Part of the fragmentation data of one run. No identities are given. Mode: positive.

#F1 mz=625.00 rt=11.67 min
Peak m/z  RelativeIntensity
98.961  20.3
100.076  38.7
109.102  10.6
117.092  10.6
124.088  22.7
133.088  15.5
201.047  69.9
229.143  10.5
279.093  69.2
280.097  10.6
290.190  11.4
301.075  17.9
399.308  18.5
413.323  22.8
427.211  42.5
429.321  11.0
443.334  34.5
457.348  29.7
479.263  12.3
487.360  23.9
501.377  16.9
524.341  13.2
525.348  20.0
545.399  11.7
564.609  33.0
565.614  11.3
566.623  14.7
575.412  11.5
576.383  24.9
576.887  14.7
598.397  100.0
598.897  59.5
599.397  25.1
620.410  64.5
620.910  42.5
621.415  23.4

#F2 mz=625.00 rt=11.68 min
Peak m/z  RelativeIntensity
98.962  19.9
100.076  35.6
117.091  10.1
124.088  25.3
133.088  13.7
201.046  72.5
279.093  64.9
280.100  11.1
283.263  10.2
290.191  11.8
301.076  14.7
320.297  10.0
399.310  17.9
413.321  21.4
427.211  44.9
429.321  10.3
443.334  29.7
457.350  30.7
473.345  10.1
479.262  14.2
487.363  23.9
501.377  19.5
524.341  11.5
525.350  20.9
545.403  11.4
546.292  10.3
564.608  31.4
566.623  13.6
576.385  29.5
576.886  16.9
598.395  100.0
598.898  60.8
599.400  23.5
620.409  52.0
620.910  39.5
621.410  22.8

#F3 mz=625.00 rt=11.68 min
Peak m/z  RelativeIntensity
95.086  11.1
98.962  20.7
100.076  34.0
109.101  10.9
117.092  11.1
124.086  23.5
133.086  12.6
201.047  57.3
279.094  62.7
320.296  11.1
356.330  10.8
369.300  11.5
399.307  15.6
413.324  25.4
427.210  45.2
429.318  12.0
443.334  33.9
457.348  29.0
479.264  10.9
487.358  23.4
501.377  19.2
525.349  15.7
531.385  14.7
554.370  11.9
564.610  30.1
575.406  11.9
576.384  39.3
576.884  20.8
577.385  12.0
598.396  100.0
598.898  59.8
599.399  22.3
620.410  58.2
620.909  32.2
621.400  11.2
621.423  12.7

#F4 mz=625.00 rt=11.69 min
Peak m/z  RelativeIntensity
98.962  24.8
100.076  40.6
124.087  27.2
133.088  13.1
201.046  78.4
279.093  74.3
301.076  17.8
320.297  14.1
344.331  13.2
356.331  11.9
369.298  11.8
399.307  17.9
413.322  24.0
425.298  18.2
427.211  57.4
429.322  11.7
443.334  33.3
457.350  32.7
487.359  25.3
501.378  19.5
509.344  15.2
525.349  14.2
531.387  15.3
545.402  11.8
554.370  14.1
564.607  27.7
576.385  48.3
576.884  25.0
577.385  16.8
598.396  100.0
598.898  66.2
599.396  23.3
603.444  14.2
620.409  50.0
620.912  28.7
621.408  18.6

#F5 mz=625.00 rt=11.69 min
Peak m/z  RelativeIntensity
98.962  22.5
100.076  41.2
124.086  21.4
201.046  65.5
279.093  74.6
301.076  14.7
344.334  12.4
356.332  11.5
369.296  11.6
399.309  20.6
413.323  21.8
425.299  21.7
427.211  64.1
429.320  11.6
443.333  36.1
457.350  31.6
473.350  11.3
479.266  13.2
487.361  23.4
501.376  15.6
509.344  23.6
525.349  13.7
531.387  14.9
545.402  12.0
554.371  15.5
564.610  22.5
576.382  53.9
576.883  31.4
577.386  16.3
598.397  100.0
598.899  59.4
599.399  24.9
605.398  11.5
620.410  49.9
620.913  29.9
621.416  16.1

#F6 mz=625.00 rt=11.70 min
Peak m/z  RelativeIntensity
95.085  12.9
98.962  28.6
100.076  39.3
100.959  11.3
117.092  12.1
124.087  21.8
133.086  15.5
201.047  73.1
279.094  70.4
301.077  18.6
320.295  11.6
344.332  15.0
369.299  12.7
399.307  20.0
413.324  28.3
425.300  33.4
427.211  65.0
443.334  36.5
457.350  30.1
479.271  11.9
487.361  25.8
501.378  22.3
509.345  34.6
554.370  17.4
559.421  12.5
564.606  20.7
576.385  69.0
576.887  32.2
577.382  15.8
598.397  100.0
598.899  58.8
599.400  26.2
603.443  12.9
620.411  43.6
620.913  30.0
621.406  19.3

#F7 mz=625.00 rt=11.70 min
Peak m/z  RelativeIntensity
98.962  24.9
100.076  43.3
124.086  29.7
201.047  73.2
279.093  80.4
280.097  13.5
284.295  14.3
301.077  18.6
344.331  15.8
399.308  23.1
413.324  24.2
425.302  50.5
426.305  15.7
427.210  70.4
443.335  32.6
457.351  39.3
479.262  15.3
485.345  14.9
487.361  25.4
501.374  20.8
509.345  38.4
525.349  14.2
531.385  15.1
554.371  25.9
559.417  13.0
564.608  18.7
576.383  77.4
576.883  36.9
577.387  18.3
598.396  100.0
598.899  61.9
599.398  25.1
605.387  14.8
620.412  46.3
620.910  23.0
621.400  15.5

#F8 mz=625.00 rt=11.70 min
Peak m/z  RelativeIntensity
98.962  23.4
100.076  38.7
124.087  25.5
201.047  70.8
279.094  69.9
301.077  17.4
320.297  14.7
344.332  18.6
399.307  20.6
413.325  23.5
425.301  60.2
426.306  13.9
427.211  72.9
429.319  13.8
443.334  33.7
457.350  40.6
485.346  13.8
487.360  27.3
501.377  20.7
509.345  44.9
525.348  17.9
531.391  16.1
554.372  28.1
554.873  16.8
564.609  19.0
566.623  14.0
576.386  80.2
576.886  52.0
577.385  21.3
598.397  100.0
598.897  47.2
598.916  15.8
599.402  24.9
620.410  35.3
620.913  19.6
621.412  13.6

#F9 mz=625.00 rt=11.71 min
Peak m/z  RelativeIntensity
91.055  14.9
98.962  23.1
100.076  41.9
124.088  32.2
201.046  82.4
279.094  83.5
284.294  14.4
301.077  18.6
320.294  14.3
344.332  21.9
399.310  20.0
413.323  27.3
425.303  72.8
426.305  14.5
427.210  79.2
443.334  39.1
457.349  36.7
479.264  15.7
485.341  16.6
487.357  28.5
501.376  24.6
509.344  41.1
525.348  19.2
531.386  16.5
554.368  36.7
554.873  24.1
559.417  16.0
564.605  18.3
566.622  17.0
576.384  100.0
576.886  61.2
577.385  24.5
598.395  95.0
598.897  59.7
599.397  18.7
620.409  32.2

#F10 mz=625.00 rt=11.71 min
Peak m/z  RelativeIntensity
58.029  31.4
59.049  20.3
67.055  17.4
69.994  34.1
81.070  26.7
83.085  17.9
85.030  22.1
91.055  20.6
95.086  28.4
98.962  48.0
100.076  74.7
107.087  15.4
109.103  24.1
124.087  36.3
201.047  67.4
279.094  89.4
301.075  18.4
344.333  17.1
413.323  21.2
425.304  62.9
427.212  67.0
443.333  31.4
457.346  26.0
487.360  22.8
501.376  19.0
509.347  26.4
554.370  49.4
554.872  23.3
564.613  18.9
576.386  100.0
576.889  62.3
577.389  29.2
598.399  77.0
598.900  44.0
599.404  18.3
620.410  28.8

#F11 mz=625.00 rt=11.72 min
Peak m/z  RelativeIntensity
95.085  13.3
98.962  19.7
100.076  33.3
124.087  23.9
133.088  14.0
201.046  65.9
279.093  60.7
301.075  15.7
320.297  13.4
344.331  15.3
399.309  19.0
413.324  22.8
425.302  44.4
427.210  67.0
443.334  30.7
457.349  30.7
479.264  13.8
485.347  13.8
487.360  26.9
501.375  14.6
509.344  17.7
554.370  48.4
554.870  29.1
559.417  16.9
564.607  14.2
576.382  100.0
576.885  59.5
577.386  23.7
589.300  12.5
598.396  61.5
598.897  32.7
599.395  15.7
620.408  19.2

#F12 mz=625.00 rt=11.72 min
Peak m/z  RelativeIntensity
95.086  12.6
98.962  26.3
100.076  33.3
124.087  24.0
133.087  13.5
201.047  58.6
279.093  70.4
301.076  16.4
320.295  12.5
344.330  11.2
399.303  13.0
413.324  22.3
425.301  29.6
427.210  64.6
443.334  28.9
457.350  27.3
485.345  11.8
487.358  23.5
501.375  17.4
509.345  12.2
531.389  13.4
554.369  54.7
554.872  31.9
555.373  12.9
559.416  16.3
564.608  15.7
576.384  100.0
576.885  55.4
577.386  21.3
583.375  12.1
589.301  11.1
598.396  51.6
598.896  31.9
599.400  14.0
620.410  13.5

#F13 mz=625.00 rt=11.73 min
Peak m/z  RelativeIntensity
95.086  12.1
98.962  19.7
100.076  31.8
124.088  21.9
133.086  11.0
201.047  65.1
229.143  11.3
279.093  67.2
301.075  16.4
310.254  10.8
320.294  13.4
399.308  14.9
413.322  21.5
425.301  19.8
427.211  70.5
429.322  11.1
443.334  28.5
457.350  26.1
487.361  22.6
501.375  15.6
554.370  67.6
554.871  33.6
555.371  13.6
559.418  15.9
564.605  10.8
576.383  100.0
576.885  61.5
577.386  22.3
589.299  14.5
598.397  46.0
598.901  29.3
605.388  12.2
620.407  14.3
621.405  10.6

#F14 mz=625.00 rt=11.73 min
Peak m/z  RelativeIntensity
95.086  12.1
98.961  18.7
100.076  35.9
124.087  21.7
133.087  12.3
201.047  66.5
279.094  60.9
301.076  13.2
320.294  13.2
399.308  16.0
413.323  23.3
425.300  15.3
427.211  62.8
441.312  11.2
443.333  28.9
457.349  26.0
487.359  27.5
501.374  16.8
554.370  75.7
554.873  41.9
555.370  15.9
559.419  19.3
564.609  11.0
576.384  100.0
576.885  65.0
577.386  27.1
583.372  12.0
589.303  15.9
598.395  35.8
598.899  20.5
620.412  10.9

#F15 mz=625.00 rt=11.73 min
Peak m/z  RelativeIntensity
98.962  16.7
100.076  30.6
109.102  10.3
117.092  9.5
124.087  19.1
201.046  49.5
279.093  49.0
301.076  12.5
320.296  12.0
399.306  14.2
413.323  19.8
427.210  54.3
441.318  9.6
443.333  22.3
457.350  23.7
487.359  22.6
501.377  14.1
525.343  10.2
554.370  86.6
554.871  42.4
555.376  19.5
559.419  16.7
576.383  100.0
576.885  59.5
577.386  21.9
583.375  10.8
589.300  14.1
598.396  27.8
598.900  18.5
605.386  10.5

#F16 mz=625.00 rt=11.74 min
Peak m/z  RelativeIntensity
98.961  15.6
100.076  27.9
117.091  10.1
124.087  23.6
133.086  11.1
201.046  55.3
279.094  59.5
320.297  11.5
399.308  15.2
413.324  17.8
427.211  54.8
441.318  13.7
443.335  22.8
457.350  23.1
473.346  10.0
487.359  21.9
501.376  12.7
531.388  11.1
554.370  98.6
554.873  54.2
555.372  19.0
559.418  18.3
566.624  10.2
576.383  100.0
576.885  55.9
577.387  22.7
583.369  10.5
589.302  15.6
598.398  25.1
598.898  17.9
605.390  9.5

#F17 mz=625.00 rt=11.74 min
Peak m/z  RelativeIntensity
98.961  11.5
100.076  28.0
124.087  17.2
201.047  56.7
279.094  49.6
284.295  19.4
301.076  10.7
320.296  9.3
399.308  12.6
413.324  15.5
427.211  46.5
441.316  15.1
443.333  21.6
457.348  22.0
487.360  19.2
501.376  11.6
554.370  100.0
554.872  56.3
555.372  22.5
559.417  11.7
561.360  9.0
564.610  11.7
566.622  9.3
576.384  92.4
576.885  51.1
577.387  19.4
583.374  9.7
589.300  13.9
598.398  18.8
598.896  10.1

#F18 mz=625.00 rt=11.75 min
Peak m/z  RelativeIntensity
98.962  11.5
100.076  22.7
124.087  12.4
133.087  7.6
201.047  40.9
279.094  38.2
284.295  36.7
301.076  9.3
399.308  10.4
413.325  10.8
427.211  39.4
441.318  16.2
443.334  20.4
457.349  18.6
487.358  14.6
501.374  10.7
515.394  8.0
554.370  100.0
554.872  56.0
555.372  18.3
559.418  8.9
561.361  9.7
564.610  7.5
566.623  9.7
576.384  77.7
576.884  44.2
577.385  17.0
589.299  14.2
598.397  13.2
598.899  7.7

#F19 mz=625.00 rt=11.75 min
Peak m/z  RelativeIntensity
95.086  6.7
98.961  9.7
100.076  20.5
117.092  7.8
124.087  15.3
133.087  7.6
201.046  39.2
279.094  45.0
280.097  7.8
284.295  82.7
285.299  14.7
301.076  9.3
399.307  7.5
413.324  12.3
427.211  35.1
441.316  14.3
443.332  15.8
457.350  15.0
487.361  14.2
501.377  10.3
515.392  6.8
531.385  7.7
554.370  100.0
554.872  56.4
555.372  17.1
561.363  10.1
566.621  7.5
576.383  67.6
576.886  36.3
577.384  15.7
583.371  7.2
589.299  15.4
590.383  6.8
598.395  10.2
612.393  6.7

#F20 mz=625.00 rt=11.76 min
Peak m/z  RelativeIntensity
95.087  4.6
98.962  5.8
100.076  12.4
109.102  3.9
117.091  4.3
124.087  8.4
133.086  4.5
201.046  21.1
279.094  22.7
284.295  100.0
285.299  18.6
301.077  4.2
399.305  4.8
406.331  4.3
413.323  6.3
427.210  20.5
441.316  8.0
443.332  8.1
457.349  9.7
485.342  4.4
487.358  9.8
501.377  5.7
515.393  4.4
554.369  64.4
554.872  38.5
555.373  14.5
559.418  4.8
561.364  4.5
576.383  38.2
576.886  21.2
577.389  9.1
589.301  8.4
598.395  5.0
612.391  4.2

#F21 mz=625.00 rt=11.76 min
Peak m/z  RelativeIntensity
88.076  2.8
98.962  3.7
98.985  2.5
100.076  6.5
102.092  2.8
117.092  2.7
124.087  4.1
201.046  12.3
279.094  12.4
284.295  100.0
285.298  18.7
299.129  2.7
301.076  2.7
395.230  2.4
399.308  3.2
406.330  2.7
413.324  3.9
427.210  11.4
441.318  3.6
443.333  5.2
457.348  5.2
485.345  3.5
487.360  5.1
501.376  2.5
515.390  2.6
554.370  41.3
554.872  24.1
555.373  8.3
555.876  2.4
561.361  3.1
576.384  19.2
576.886  12.0
577.386  4.3
589.299  4.7
598.398  2.7

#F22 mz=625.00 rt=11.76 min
Peak m/z  RelativeIntensity
88.077  2.6
98.961  2.4
100.075  4.1
102.092  3.0
124.087  2.3
201.046  8.4
279.094  7.6
284.295  100.0
285.298  19.2
413.325  2.3
427.209  7.0
441.314  3.0
443.332  3.6
457.348  3.8
485.345  2.3
487.359  3.6
554.370  30.7
554.872  18.3
555.372  6.1
576.383  13.4
576.885  7.7
577.387  3.2
589.299  3.7

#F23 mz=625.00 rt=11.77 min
Peak m/z  RelativeIntensity
88.076  2.5
100.076  3.5
102.092  2.7
201.047  5.9
279.094  6.0
284.295  100.0
285.298  19.3
427.210  4.7
443.331  2.5
457.348  2.6
487.362  2.6
554.370  24.9
554.871  14.4
555.372  4.4
576.384  8.7
576.885  5.1
577.385  2.1
589.299  2.9

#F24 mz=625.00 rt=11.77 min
Peak m/z  RelativeIntensity
88.076  2.6
100.076  3.1
102.092  2.7
201.046  4.8
279.094  4.7
284.295  100.0
285.298  19.7
427.210  4.2
487.360  2.5
554.371  24.3
554.872  13.6
555.373  4.7
576.384  6.6
576.885  4.1
589.300  2.8

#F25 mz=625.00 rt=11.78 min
Peak m/z  RelativeIntensity
88.076  2.8
100.076  2.9
102.091  2.3
201.047  4.4
279.094  4.6
284.295  100.0
285.299  20.0
427.212  3.6
487.359  2.1
554.370  24.2
554.872  13.8
555.374  5.1
576.383  6.0
576.885  3.4
589.299  2.5

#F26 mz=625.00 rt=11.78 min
Peak m/z  RelativeIntensity
88.076  2.7
100.076  3.0
102.092  2.6
201.047  5.1
279.094  5.6
284.295  100.0
285.298  19.7
395.229  2.0
427.210  3.7
443.334  2.2
457.349  2.1
487.361  2.3
554.370  32.6
554.872  18.0
555.372  6.0
576.383  6.3
576.887  3.4
589.298  3.1

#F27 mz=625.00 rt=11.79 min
Peak m/z  RelativeIntensity
88.076  2.7
100.076  4.2
124.087  2.6
201.046  7.3
279.094  6.1
284.295  100.0
285.298  18.9
395.230  2.4
427.211  4.6
443.334  3.4
457.348  2.5
487.361  2.9
515.391  2.5
554.371  41.9
554.872  24.6
555.374  8.9
555.876  2.2
576.384  8.0
576.884  4.4
577.386  2.1
589.301  4.8
612.396  2.4

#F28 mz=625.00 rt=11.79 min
Peak m/z  RelativeIntensity
88.077  2.6
98.985  3.6
100.076  5.4
102.091  2.6
117.091  3.0
124.087  3.2
201.046  10.9
279.094  9.7
284.295  100.0
285.299  18.5
299.128  2.8
395.231  4.7
413.325  3.5
427.211  6.8
443.333  4.4
457.348  4.3
487.359  4.6
501.376  2.6
515.391  3.8
523.362  3.2
554.370  69.0
554.872  40.8
555.373  14.1
555.872  2.9
576.385  10.5
576.884  5.8
577.385  3.4
589.300  8.1
590.379  2.8
612.392  3.1

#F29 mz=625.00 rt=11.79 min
Peak m/z  RelativeIntensity
98.962  3.9
98.984  4.4
100.076  8.5
117.091  4.1
124.088  5.2
175.134  3.8
201.047  13.7
279.094  14.9
284.295  83.4
285.299  14.2
299.129  4.2
395.232  8.2
399.310  3.9
406.330  3.5
413.323  3.9
427.210  8.3
443.334  5.9
457.349  5.5
487.360  7.0
515.393  5.4
523.362  4.7
554.371  100.0
554.872  58.8
555.373  20.3
555.875  4.6
576.385  13.0
576.887  8.1
589.300  11.6
590.378  4.3
612.393  4.2

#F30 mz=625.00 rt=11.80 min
Peak m/z  RelativeIntensity
98.962  3.6
98.985  5.0
100.076  7.7
117.091  3.7
124.088  5.0
201.046  15.2
228.232  3.8
279.094  14.4
284.295  38.4
285.299  7.0
299.128  4.0
301.076  3.9
395.230  8.1
413.324  3.9
427.210  7.6
443.334  5.5
457.350  5.2
487.359  6.5
515.392  4.9
523.363  7.0
554.370  100.0
554.872  58.9
555.373  21.0
555.875  5.2
566.624  3.5
573.470  4.8
576.385  10.8
576.886  5.8
577.382  3.6
589.300  10.8
590.381  4.3
612.394  4.7

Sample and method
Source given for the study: cover crops
Preparation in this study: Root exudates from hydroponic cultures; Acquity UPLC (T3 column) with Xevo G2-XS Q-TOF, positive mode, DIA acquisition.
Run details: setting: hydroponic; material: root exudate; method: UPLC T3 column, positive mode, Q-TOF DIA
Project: CoverCrop RootExudates LCMS/MS DIA
Keywords: cover crops, root exudates
